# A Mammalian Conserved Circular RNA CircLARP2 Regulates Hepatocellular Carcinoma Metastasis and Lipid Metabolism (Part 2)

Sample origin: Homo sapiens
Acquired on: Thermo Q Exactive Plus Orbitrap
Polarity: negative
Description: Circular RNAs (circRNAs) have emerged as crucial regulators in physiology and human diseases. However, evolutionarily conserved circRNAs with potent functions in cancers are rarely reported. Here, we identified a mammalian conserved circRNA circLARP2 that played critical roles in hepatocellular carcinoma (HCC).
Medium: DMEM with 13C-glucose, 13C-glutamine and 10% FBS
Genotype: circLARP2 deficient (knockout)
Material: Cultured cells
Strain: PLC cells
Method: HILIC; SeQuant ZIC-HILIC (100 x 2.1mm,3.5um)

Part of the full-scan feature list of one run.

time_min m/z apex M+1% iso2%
6.20 101.924 2.2e5 - -
6.20 375.275 1.7e5 - -
6.20 291.233 1.7e5 - -
6.21 160.974 2.6e5 - -
6.21 376.903 1.9e5 - -
6.21 420.288 1.6e5 - -
6.22 478.847 1.8e5 - -
6.22 412.192 3.5e5 35 -
6.22 365.246 2.0e5 - -
6.22 195.033 1.6e5 - -
6.23 589.901 1.6e5 - -
6.23 464.878 9.1e5 9 38
6.23 398.886 9.0e5 - -
6.23 600.854 5.8e5 15 40
6.23 442.894 5.4e5 - -
6.23 668.841 3.4e5 18 51
6.23 530.865 2.5e5 - -
6.23 546.835 1.6e5 - -
6.23 362.237 1.5e5 - -
6.23 656.885 7.6e5 17 -
6.23 532.866 6.6e5 11 39
6.23 258.916 5.6e5 - -
6.23 724.873 4.6e5 - -
6.23 396.218 4.1e5 - -
6.23 578.869 4.0e5 - -
6.23 262.912 3.4e5 - -
6.23 792.861 2.5e5 - -
6.23 512.879 1.9e5 - -
6.23 860.848 1.4e5 - -
6.23 325.906 1.3e5 - -
6.24 646.857 2.5e5 - -
6.24 714.845 1.8e5 - -
6.24 782.831 1.4e5 - -
6.25 804.817 1.5e5 - -
6.27 450.299 6.9e5 25 -
6.28 649.393 2.9e5 - -
6.28 704.337 2.8e5 42 39
6.28 651.400 2.7e5 51 68
6.28 453.309 2.6e5 23 -
6.28 646.383 1.8e5 - -
